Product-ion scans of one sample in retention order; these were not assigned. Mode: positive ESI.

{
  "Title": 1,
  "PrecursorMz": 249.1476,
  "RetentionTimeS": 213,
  "mz_array": [249.1453, 157.0846, 113.0731, 144.1291, 107.0834, 143.1071, 159.1203, 173.1277, 247.0553, 131.0875],
  "intensity_array": [1000, 412, 370, 360, 303, 303, 275, 265, 256, 246]
}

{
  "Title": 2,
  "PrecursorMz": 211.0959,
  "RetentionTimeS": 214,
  "mz_array": [149.0596, 107.0854, 177.0523, 119.0847, 151.0405, 100.0500, 148.9394, 167.0661, 195.1241, 175.1108],
  "intensity_array": [1000, 605, 570, 562, 544, 526, 491, 465, 465, 438]
}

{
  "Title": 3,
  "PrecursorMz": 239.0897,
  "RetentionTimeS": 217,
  "mz_array": [239.0892, 223.0881, 193.0820, 89.0612, 188.0748, 149.0512, 133.0844, 159.1130, 163.0779, 181.1147],
  "intensity_array": [1000, 218, 204, 198, 187, 171, 165, 151, 149, 146]
}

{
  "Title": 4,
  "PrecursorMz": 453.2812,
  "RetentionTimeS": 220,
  "mz_array": [451.2660, 264.1359, 341.0462, 434.0720, 368.1591, 364.1725, 241.2128, 239.0883, 383.1777, 154.0632],
  "intensity_array": [1000, 791, 747, 747, 736, 725, 692, 681, 670, 659]
}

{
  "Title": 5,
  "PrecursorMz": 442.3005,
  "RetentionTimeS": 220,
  "mz_array": [442.3057, 147.1020, 103.0731, 329.1325, 340.1510, 80.9493, 407.1828, 316.1156, 178.0935, 391.2635],
  "intensity_array": [1000, 457, 389, 277, 277, 273, 266, 262, 259, 251]
}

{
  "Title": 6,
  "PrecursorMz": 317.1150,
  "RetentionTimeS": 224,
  "mz_array": [107.0465, 149.0665, 116.9833, 121.1021, 299.1150, 213.0749, 109.1017, 217.0807, 260.0967, 105.0728],
  "intensity_array": [1000, 875, 661, 652, 652, 616, 571, 571, 571, 562]
}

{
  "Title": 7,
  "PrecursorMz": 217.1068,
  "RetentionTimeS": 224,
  "mz_array": [173.0840, 155.0668, 85.0677, 112.0460, 97.0641, 174.0864, 200.0254, 111.0433, 147.0917, 155.1087],
  "intensity_array": [1000, 854, 615, 569, 541, 532, 495, 486, 477, 477]
}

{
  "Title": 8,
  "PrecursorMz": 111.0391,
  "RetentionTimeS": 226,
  "mz_array": [98.5098, 99.0147, 99.5297, 108.5396, 90.5253, 100.4500, 101.2406, 99.5098, 101.5409, 92.1740],
  "intensity_array": [1000, 946, 523, 516, 400, 385, 377, 331, 215, 139]
}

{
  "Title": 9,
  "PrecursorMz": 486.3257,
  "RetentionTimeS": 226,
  "mz_array": [486.3284, 147.1033, 173.1149, 103.0759, 129.0898, 469.3062, 209.0430, 166.0647, 267.0417, 95.0514],
  "intensity_array": [1000, 171, 160, 122, 99, 97, 67, 58, 58, 56]
}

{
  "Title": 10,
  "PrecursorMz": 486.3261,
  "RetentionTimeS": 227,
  "mz_array": [486.3276, 103.0757, 191.1231, 129.0921, 197.1315, 484.2738, 117.0972, 173.1198, 268.1572, 374.1295],
  "intensity_array": [1000, 359, 212, 184, 165, 151, 145, 133, 133, 133]
}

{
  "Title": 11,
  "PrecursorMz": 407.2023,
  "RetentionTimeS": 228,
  "mz_array": [407.2021, 405.2520, 182.1219, 251.1285, 293.1317, 85.0291, 374.2180, 245.1497, 343.2155, 121.0998],
  "intensity_array": [1000, 487, 477, 425, 415, 363, 357, 352, 347, 337]
}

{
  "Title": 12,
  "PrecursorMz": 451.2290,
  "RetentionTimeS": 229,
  "mz_array": [417.2660, 307.1863, 225.1086, 274.1576, 249.1124, 417.2141, 171.1169, 247.1490, 449.2531, 337.1912],
  "intensity_array": [1000, 987, 908, 908, 868, 868, 842, 842, 802, 776]
}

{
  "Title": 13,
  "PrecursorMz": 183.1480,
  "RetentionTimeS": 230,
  "mz_array": [183.1462, 165.0883, 156.1376, 140.0792, 160.0772, 151.0576, 154.0630, 165.1241, 160.9738, 97.9710],
  "intensity_array": [1000, 787, 730, 433, 371, 365, 354, 348, 332, 326]
}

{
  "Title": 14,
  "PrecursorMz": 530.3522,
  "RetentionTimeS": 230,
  "mz_array": [530.3549, 103.0751, 129.0921, 265.1739, 511.6943, 273.1841, 528.3309, 173.1132, 368.2504, 477.2794],
  "intensity_array": [1000, 755, 251, 248, 245, 230, 226, 217, 217, 214]
}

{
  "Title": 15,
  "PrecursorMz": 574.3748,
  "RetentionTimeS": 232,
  "mz_array": [574.3807, 531.2966, 133.0940, 571.9762, 471.1511, 89.0593, 167.0714, 191.0719, 517.2681, 230.1505],
  "intensity_array": [1000, 609, 580, 572, 558, 529, 493, 493, 486, 478]
}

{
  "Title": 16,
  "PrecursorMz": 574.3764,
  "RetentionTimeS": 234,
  "mz_array": [574.3818, 213.0866, 215.1344, 239.1118, 519.7532, 140.0652, 564.2574, 177.0525, 552.8033, 137.0582],
  "intensity_array": [1000, 149, 147, 145, 135, 133, 126, 124, 124, 120]
}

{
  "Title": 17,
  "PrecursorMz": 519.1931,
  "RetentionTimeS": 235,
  "mz_array": [519.1966, 517.2744, 205.1041, 413.6788, 277.1547, 303.1927, 496.1962, 198.8940, 508.0095, 102.0645],
  "intensity_array": [1000, 240, 205, 197, 194, 191, 191, 189, 183, 178]
}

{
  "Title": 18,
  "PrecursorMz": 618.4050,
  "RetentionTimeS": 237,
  "mz_array": [618.4056, 173.1174, 266.0555, 352.1305, 615.5268, 394.1988, 523.1581, 288.9370, 295.1163, 287.1656],
  "intensity_array": [1000, 486, 352, 343, 343, 329, 324, 300, 300, 295]
}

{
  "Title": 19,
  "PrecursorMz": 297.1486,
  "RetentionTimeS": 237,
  "mz_array": [297.1530, 279.1373, 210.0880, 211.0737, 100.0799, 162.1086, 219.0779, 155.1162, 178.0821, 99.0801],
  "intensity_array": [1000, 630, 418, 402, 370, 353, 353, 348, 337, 332]
}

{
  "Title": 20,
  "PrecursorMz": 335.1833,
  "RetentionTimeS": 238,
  "mz_array": [335.1860, 300.1993, 333.1892, 123.1168, 173.0024, 249.1097, 150.0578, 203.1445, 319.1581, 107.0712],
  "intensity_array": [1000, 370, 364, 341, 341, 330, 306, 306, 306, 295]
}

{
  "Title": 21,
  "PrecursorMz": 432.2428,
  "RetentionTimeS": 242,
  "mz_array": [276.1794, 240.1090, 109.0986, 125.0994, 413.2489, 253.1135, 209.0779, 110.0705, 155.0816, 212.1360],
  "intensity_array": [1000, 864, 818, 818, 784, 739, 727, 682, 682, 682]
}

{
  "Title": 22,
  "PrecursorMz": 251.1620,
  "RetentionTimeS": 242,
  "mz_array": [251.1589, 99.0801, 205.0644, 204.9391, 169.1205, 137.0583, 93.0695, 230.0994, 163.1175, 196.0976],
  "intensity_array": [1000, 415, 316, 262, 247, 228, 221, 209, 190, 190]
}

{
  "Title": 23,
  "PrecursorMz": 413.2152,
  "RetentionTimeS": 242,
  "mz_array": [413.2147, 411.1980, 267.1136, 153.0926, 140.0653, 189.1287, 101.0608, 372.1600, 344.0782, 170.0862],
  "intensity_array": [1000, 259, 225, 222, 194, 191, 188, 188, 182, 175]
}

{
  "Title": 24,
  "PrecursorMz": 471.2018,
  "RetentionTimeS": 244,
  "mz_array": [309.1492, 310.1517, 155.0840, 137.0629, 417.2376, 162.0670, 323.1837, 340.7087, 281.1071, 177.1081],
  "intensity_array": [1000, 520, 423, 406, 371, 366, 354, 349, 326, 320]
}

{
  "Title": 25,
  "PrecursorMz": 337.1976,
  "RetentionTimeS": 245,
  "mz_array": [337.2001, 97.9947, 147.0845, 155.1062, 248.1565, 229.0360, 218.1599, 291.1611, 137.0536, 321.1960],
  "intensity_array": [1000, 179, 179, 165, 159, 153, 150, 150, 145, 142]
}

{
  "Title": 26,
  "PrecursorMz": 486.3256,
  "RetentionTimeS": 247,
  "mz_array": [486.3296, 147.1023, 221.0646, 111.0423, 157.0632, 213.1097, 330.1538, 103.0825, 89.0555, 211.1322],
  "intensity_array": [1000, 397, 293, 246, 183, 181, 181, 169, 167, 162]
}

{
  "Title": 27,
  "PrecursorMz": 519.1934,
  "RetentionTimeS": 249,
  "mz_array": [519.1937, 137.0604, 291.2050, 200.1462, 469.2841, 241.2065, 442.8506, 255.0569, 111.0758, 139.0740],
  "intensity_array": [1000, 174, 163, 149, 147, 143, 141, 138, 136, 136]
}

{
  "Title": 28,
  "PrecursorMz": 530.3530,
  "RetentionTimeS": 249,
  "mz_array": [530.3497, 147.0997, 103.0739, 231.0620, 129.0786, 241.9975, 528.2761, 103.0408, 295.1945, 475.2372],
  "intensity_array": [1000, 367, 263, 141, 133, 133, 129, 120, 120, 120]
}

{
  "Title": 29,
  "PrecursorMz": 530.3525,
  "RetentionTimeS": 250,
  "mz_array": [530.3511, 103.0722, 147.1012, 387.1842, 509.1431, 163.1121, 236.0871, 118.0802, 231.1405, 277.1841],
  "intensity_array": [1000, 550, 351, 238, 238, 223, 223, 220, 220, 220]
}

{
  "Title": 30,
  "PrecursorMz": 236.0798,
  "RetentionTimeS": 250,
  "mz_array": [236.0817, 221.0763, 185.0714, 214.0770, 206.0930, 181.0354, 145.0846, 160.0495, 218.1039, 99.0067],
  "intensity_array": [1000, 256, 219, 210, 204, 201, 198, 191, 167, 164]
}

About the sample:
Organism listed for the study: Homo sapiens
Acquired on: maXis
Preparation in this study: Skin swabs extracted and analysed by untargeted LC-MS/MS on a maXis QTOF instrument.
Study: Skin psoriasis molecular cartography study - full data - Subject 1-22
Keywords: Skin, Psoriasis
MassIVE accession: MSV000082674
